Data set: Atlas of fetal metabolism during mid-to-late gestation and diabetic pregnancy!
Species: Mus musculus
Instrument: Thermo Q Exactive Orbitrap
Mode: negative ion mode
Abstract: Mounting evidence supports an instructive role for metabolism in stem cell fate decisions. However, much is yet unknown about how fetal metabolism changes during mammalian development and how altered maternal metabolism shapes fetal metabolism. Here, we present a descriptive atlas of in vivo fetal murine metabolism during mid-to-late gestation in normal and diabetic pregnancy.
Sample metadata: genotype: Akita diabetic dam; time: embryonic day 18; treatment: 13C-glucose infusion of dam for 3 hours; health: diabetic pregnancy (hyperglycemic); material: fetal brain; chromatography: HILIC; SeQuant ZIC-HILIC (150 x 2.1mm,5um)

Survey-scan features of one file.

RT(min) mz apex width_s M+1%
6.49 118.013 1.3e4 22 -
6.54 357.032 1.0e5 22 -
6.54 165.033 8.5e4 22 -
6.54 90.970 7.2e4 150 -
6.54 282.119 4.5e4 31 -
6.54 205.037 3.6e4 16 -
6.54 435.053 3.5e4 22 -
6.54 167.077 3.4e4 16 -
6.54 456.130 3.4e4 12 -
6.54 252.054 3.1e4 25 -
6.54 284.125 1.8e4 19 -
6.54 94.982 1.4e4 22 -
6.59 307.066 1.8e5 28 -
6.59 377.058 1.2e5 25 -
6.59 140.918 7.5e4 22 -
6.59 257.077 7.0e4 22 -
6.59 203.053 6.6e4 22 -
6.59 333.068 6.1e4 16 -
6.59 353.089 3.5e4 28 -
6.59 374.058 2.9e4 19 -
6.59 167.044 2.8e4 25 -
6.59 125.034 2.7e4 19 -
6.59 166.076 1.6e4 31 -
6.65 80.915 2.3e5 28 -
6.65 78.917 2.0e5 28 -
6.65 325.094 1.3e5 25 -
6.65 269.961 7.9e4 25 -
6.65 252.935 7.5e4 25 -
6.65 271.959 7.2e4 22 -
6.65 254.881 7.1e4 19 -
6.65 246.947 6.8e4 13 -
6.65 257.819 6.6e4 16 -
6.65 252.883 6.5e4 25 -
6.65 142.916 6.5e4 19 -
6.65 255.822 6.1e4 16 -
6.65 248.945 5.5e4 13 -
6.65 239.114 4.8e4 16 -
6.65 303.001 4.6e4 16 -
6.65 224.979 3.9e4 13 -
6.65 324.097 3.9e4 19 -
6.65 170.832 3.1e4 19 -
6.65 379.015 3.0e4 25 -
6.65 268.930 3.0e4 13 -
6.65 246.098 2.3e4 16 -
6.70 320.091 1.7e5 22 -
6.70 293.054 1.0e5 22 -
6.70 254.933 6.8e4 28 -
6.70 239.029 5.9e4 16 -
6.70 96.943 5.6e4 22 -
6.70 160.841 5.1e4 25 -
6.70 411.081 3.1e4 16 -
6.70 181.135 1.8e4 13 -
6.75 285.045 1.9e5 19 -
6.75 92.927 1.2e5 19 -
6.75 184.081 1.1e5 25 -
6.75 94.924 1.1e5 19 -
6.75 348.086 9.7e4 22 -
6.75 355.104 9.4e4 22 -
6.75 357.067 8.5e4 43 -
6.75 226.957 8.3e4 31 -
6.75 226.903 7.1e4 13 -
6.75 174.040 6.3e4 41 -
6.75 269.015 6.1e4 19 -
6.75 267.018 6.1e4 16 -
6.75 227.083 5.9e4 19 -
6.75 327.086 5.6e4 25 -
6.75 290.990 5.4e4 19 -
6.75 317.108 5.1e4 19 -
6.75 304.015 5.0e4 16 -
6.75 284.049 5.0e4 16 -
6.75 196.064 4.9e4 19 -
6.75 190.050 4.6e4 25 -
6.75 306.012 4.1e4 13 -
6.75 217.012 4.0e4 13 -
6.75 362.026 3.1e4 13 -
6.75 247.003 3.0e4 19 -
6.75 174.977 2.9e4 16 -
6.75 246.961 2.8e4 138 -
6.75 228.954 2.7e4 16 -
6.80 225.065 2.3e5 19 -
6.80 210.931 2.0e5 22 -
6.80 220.057 2.0e5 22 24
6.80 286.123 1.8e5 22 -
6.80 326.064 1.3e5 16 -
6.80 381.084 1.2e5 22 -
6.80 227.032 1.1e5 31 -
6.80 256.113 1.1e5 22 -
6.80 370.139 1.0e5 19 -
6.80 305.044 9.6e4 47 -
6.80 363.022 9.3e4 22 -
6.80 253.103 9.2e4 19 -
6.80 245.006 9.1e4 28 -
6.80 377.156 9.0e4 16 -
6.80 251.096 8.8e4 19 -
6.80 227.088 8.3e4 34 -
6.80 373.098 8.2e4 22 -
6.80 288.992 7.6e4 16 -
6.80 252.099 7.4e4 19 -
6.80 274.177 6.9e4 25 -
6.80 222.064 6.5e4 19 -
6.80 286.069 6.4e4 16 -
6.80 286.911 6.1e4 22 -
6.80 96.979 5.6e4 25 -
6.80 418.111 5.2e4 19 -
6.80 209.933 4.9e4 22 -
6.80 211.082 4.2e4 16 -
6.80 374.145 4.2e4 16 -
6.80 238.960 4.2e4 13 -
6.80 186.087 4.1e4 28 -
6.80 229.030 3.8e4 22 -
6.80 396.094 3.2e4 19 -
6.80 96.972 2.9e4 13 -
6.80 229.086 2.7e4 16 -
6.80 226.981 2.6e4 16 -
6.80 382.033 2.5e4 32 -
6.80 188.067 2.4e4 16 -
6.86 246.046 2.3e5 41 -
6.86 290.088 2.2e5 19 -
6.86 185.011 2.1e5 22 -
6.86 319.003 1.7e5 19 -
6.86 321.001 1.7e5 19 -
6.86 195.010 1.7e5 16 -
6.86 134.893 1.3e5 16 -
6.86 247.050 1.1e5 22 -
6.86 344.074 9.4e4 19 -
6.86 214.995 8.9e4 28 -
6.86 249.056 7.4e4 19 -
6.86 366.057 7.3e4 13 -
6.86 178.005 7.3e4 16 -
6.86 182.956 6.4e4 28 -
6.86 399.130 5.6e4 16 -
6.86 295.053 5.4e4 19 -
6.86 132.866 5.3e4 40 -
6.86 160.060 4.7e4 22 -
6.86 236.962 4.5e4 13 -
6.86 380.087 4.2e4 16 -
6.86 134.864 4.0e4 28 -
6.86 401.093 3.8e4 16 -
6.86 139.983 3.8e4 13 -
6.86 246.019 3.8e4 25 -
6.86 500.125 3.8e4 13 -
6.86 203.103 3.4e4 16 -
6.86 250.059 3.1e4 16 -
6.91 176.008 2.3e5 16 -
6.91 431.103 2.1e5 22 20
6.91 429.141 1.6e5 19 -
6.91 144.005 1.3e5 31 -
6.91 209.066 1.0e5 25 -
6.91 118.035 1.0e5 19 -
6.91 244.022 9.6e4 28 -
6.91 276.094 9.5e4 13 -
6.91 226.906 9.4e4 31 -
6.91 311.108 8.0e4 25 -
6.91 226.984 7.9e4 28 -
6.91 118.045 7.8e4 19 -
6.91 114.029 7.2e4 19 -
6.91 377.130 6.3e4 12 -
6.91 278.063 5.5e4 16 -
6.91 429.088 5.4e4 16 -
6.91 88.003 5.0e4 86 -
6.91 344.109 3.8e4 16 -
6.91 281.073 3.8e4 13 -
6.91 118.033 3.6e4 16 -
6.91 228.901 3.2e4 19 -
6.96 259.090 1.2e5 13 -
6.96 112.987 1.2e5 87 -
6.96 72.008 1.1e5 22 -
6.96 299.024 1.1e5 31 -
6.96 384.119 1.0e5 12 -
6.96 449.114 1.0e5 19 -
6.96 322.094 8.9e4 15 -
6.96 391.109 8.5e4 16 -
6.96 328.124 8.5e4 12 -
6.96 368.124 8.1e4 28 -
6.96 288.120 7.8e4 22 -
6.96 265.112 7.5e4 18 -
6.96 366.120 6.2e4 12 -
6.96 226.960 6.1e4 34 -
6.96 405.124 5.9e4 12 -
6.96 130.013 5.0e4 81 -
6.96 265.002 4.7e4 31 -
6.96 171.076 4.3e4 16 -
6.96 119.047 3.3e4 13 -
6.96 179.018 3.0e4 16 -
7.01 375.153 2.2e5 12 -
7.01 294.069 2.1e5 18 -
7.01 220.039 2.0e5 21 -
7.01 414.139 2.0e5 12 -
7.01 369.120 1.9e5 34 33
7.01 443.120 1.6e5 18 -
7.01 399.094 1.3e5 18 -
7.01 195.058 1.1e5 21 -
7.01 375.140 1.0e5 18 -
7.01 195.120 9.6e4 21 -
7.01 118.036 8.9e4 25 -
7.01 309.093 8.3e4 18 -
7.01 270.128 7.7e4 18 -
7.01 381.072 7.4e4 21 -
7.01 195.062 5.3e4 12 -
7.01 118.053 5.1e4 16 -
7.01 306.099 5.1e4 18 -
7.01 266.115 5.0e4 18 -
7.01 191.048 4.7e4 56 -
7.01 386.093 4.1e4 12 -
7.01 302.072 4.1e4 12 -
7.01 343.050 4.0e4 16 -
7.01 144.065 3.6e4 25 -
7.01 228.063 3.2e4 15 -
7.01 94.955 3.1e4 100 -
7.01 94.989 2.8e4 160 -
7.06 375.114 2.0e5 21 35
7.06 264.108 1.9e5 21 -
7.06 301.124 1.7e5 18 -
7.06 382.103 1.1e5 15 -
7.06 182.955 8.6e4 56 -
7.06 134.044 8.4e4 18 -
7.06 201.070 7.7e4 27 -
7.06 381.133 7.7e4 15 -
7.06 177.039 7.3e4 21 -
7.06 222.046 7.0e4 18 -
7.06 300.085 6.2e4 21 -
7.06 303.130 5.6e4 12 -
7.06 388.125 5.2e4 12 -
7.06 346.126 5.1e4 12 -
7.06 442.123 5.0e4 25 -
7.06 369.067 5.0e4 24 -
7.06 172.072 3.4e4 15 -
7.06 184.988 3.1e4 56 -
7.11 282.051 1.9e5 15 -
7.11 436.158 1.8e5 18 38
7.11 306.086 1.4e5 15 -
7.11 256.049 1.3e5 34 -
7.11 433.145 1.1e5 18 -
7.11 318.158 1.1e5 18 -
7.11 302.100 1.1e5 21 -
7.11 282.065 9.8e4 24 -
7.11 171.065 9.6e4 15 -
7.11 318.249 8.9e4 15 -
7.11 433.112 7.5e4 18 -
7.11 316.116 7.4e4 18 -
7.11 124.999 7.2e4 12 -
7.11 426.129 7.2e4 18 -
7.11 513.197 7.1e4 15 -
7.11 171.030 7.0e4 15 -
7.11 442.178 6.9e4 12 -
7.11 328.116 6.8e4 12 -
7.11 428.108 6.3e4 12 -
7.11 376.135 6.1e4 15 -
7.16 182.065 1.3e5 39 -
7.16 152.994 1.3e5 21 -
7.16 643.248 1.1e5 18 -
7.16 78.957 1.0e5 18 -
7.16 334.081 7.8e4 12 -
7.16 292.066 7.8e4 34 -
7.16 386.109 6.0e4 18 -
7.22 231.098 1.8e5 27 -
7.22 370.114 1.8e5 18 -
7.22 369.110 1.7e5 18 -
7.22 152.043 1.6e5 24 -
7.22 366.108 1.6e5 18 -
7.22 664.115 1.5e5 21 -
7.22 182.936 1.1e5 72 -
7.22 168.042 1.0e5 30 -
7.22 91.030 1.0e5 51 -
7.22 314.018 9.5e4 27 -
7.22 341.149 7.9e4 24 -
7.22 379.145 7.7e4 12 -
7.22 371.118 7.7e4 12 -
7.22 190.991 4.3e4 28 -
7.27 637.195 2.0e5 18 -
7.27 309.087 1.7e5 18 -
7.27 392.200 1.5e5 15 -
7.27 631.140 1.3e5 12 -
7.27 125.964 1.2e5 27 -
7.27 334.044 1.1e5 27 -
7.27 294.028 1.0e5 21 -
7.27 372.129 9.4e4 24 -
7.27 207.033 6.5e4 31 -
7.27 407.079 4.7e4 15 -
7.31 248.916 2.2e5 27 -
7.31 163.998 2.0e5 36 -
7.31 432.128 1.4e5 27 -
7.31 892.258 1.2e5 12 -
7.31 102.026 1.2e5 42 -
7.31 638.171 1.2e5 15 -
7.31 436.112 8.8e4 30 -
7.31 254.033 7.5e4 30 -
7.31 248.968 7.2e4 15 -
7.31 376.031 6.9e4 15 -
7.31 72.016 6.7e4 36 -
7.31 331.554 6.5e4 18 -
7.31 438.148 6.0e4 18 -
7.37 337.088 2.1e5 24 -
7.37 880.148 2.1e5 18 -
7.37 167.996 1.9e5 27 -
7.37 886.203 1.7e5 18 -
7.37 130.056 1.6e5 15 -
7.37 131.034 1.5e5 51 -
7.37 114.026 1.4e5 39 -
7.37 167.064 1.4e5 39 -
7.37 366.083 1.3e5 24 -
7.37 74.022 1.3e5 33 -
7.37 319.078 1.3e5 27 -
7.37 402.164 1.1e5 24 -
7.37 874.093 9.1e4 24 -
7.37 767.242 8.6e4 15 -
7.37 93.971 7.8e4 18 -
7.37 253.013 6.2e4 18 -
7.37 136.050 6.0e4 30 -
7.37 103.030 5.7e4 30 -
7.37 434.135 5.4e4 15 -
7.41 118.040 2.2e5 39 -
7.41 749.079 2.2e5 21 -
7.41 249.061 2.0e5 21 -
7.41 105.036 1.9e5 36 -
7.41 353.095 1.8e5 15 -
7.41 276.131 1.6e5 21 -
7.41 115.030 1.3e5 39 -
7.41 106.979 1.3e5 21 -
7.41 308.117 1.2e5 27 -
7.41 128.006 1.2e5 21 -
7.41 300.021 1.2e5 24 -
7.41 299.981 1.1e5 21 -
7.41 309.121 9.4e4 30 -
7.41 751.075 7.1e4 24 -
7.41 91.243 6.2e4 24 -
7.41 341.072 6.1e4 30 -
7.41 73.567 5.7e4 24 -
7.41 173.991 5.7e4 33 -
7.41 95.012 5.4e4 30 -
7.41 166.021 4.5e4 123 -
7.41 72.992 3.8e4 61 -
7.47 143.034 2.1e5 42 -
7.47 123.047 1.9e5 33 -
7.47 248.975 1.7e5 15 -
7.47 181.062 1.6e5 36 -
7.47 556.122 1.6e5 12 -
7.47 83.012 1.4e5 15 -
7.47 793.170 1.3e5 24 -
7.47 149.985 1.3e5 24 -
7.47 125.034 1.2e5 18 -
7.47 912.129 1.2e5 15 -
7.47 88.042 1.1e5 18 -
7.47 130.013 9.9e4 27 -
7.47 331.145 9.2e4 21 -
7.47 321.104 7.5e4 27 -
7.47 81.951 6.8e4 30 -
7.47 270.065 6.1e4 21 -
7.47 145.048 5.4e4 52 -
7.51 254.015 1.7e5 67 -
7.51 550.067 1.6e5 18 -
7.51 522.086 1.5e5 18 -
7.51 238.020 1.2e5 33 -
7.51 292.058 1.2e5 24 -
7.51 121.039 1.1e5 30 -
7.51 665.110 8.0e4 18 -
7.51 207.989 6.0e4 21 -
7.51 549.060 5.8e4 18 -
7.51 311.062 4.7e4 18 -
7.57 382.549 2.1e5 18 -
7.57 145.049 1.9e5 15 -
7.57 376.100 1.2e5 24 -
7.57 188.103 1.1e5 21 -
7.57 167.042 1.1e5 27 -
7.57 73.568 1.0e5 15 -
7.57 182.988 1.0e5 97 -
7.57 808.170 9.2e4 12 -
7.57 184.987 4.8e4 15 -
7.62 175.005 1.7e5 18 -
7.62 766.107 1.5e5 18 -
7.62 365.134 1.4e5 21 -
7.62 382.062 1.2e5 27 -
7.62 351.126 1.1e5 18 -
7.62 145.084 9.2e4 21 -
7.62 322.021 7.4e4 21 -
7.62 265.020 7.4e4 27 -
7.62 163.060 7.2e4 24 -
7.62 266.088 5.3e4 15 -
7.62 321.129 4.9e4 15 -
7.62 384.049 4.5e4 24 -
7.62 111.019 4.2e4 18 -
7.67 471.104 1.8e5 15 -
7.67 378.072 1.4e5 27 -
7.67 253.001 1.3e5 36 -
7.67 236.077 1.0e5 18 -
7.67 302.099 6.6e4 27 -
7.67 140.070 4.3e4 39 -
7.71 264.108 1.5e5 21 -
7.71 306.017 1.3e5 23 -
7.71 153.035 1.3e5 12 -
7.71 556.104 1.2e5 15 -
7.71 280.264 6.2e4 166 -
7.71 221.076 5.6e4 21 -
7.71 173.954 5.0e4 27 -
7.71 286.007 4.2e4 21 -
7.76 393.047 1.3e5 27 -
7.76 444.171 1.3e5 15 -
7.76 417.094 8.0e4 21 -
7.76 182.971 7.8e4 76 -
7.76 278.998 7.2e4 33 -
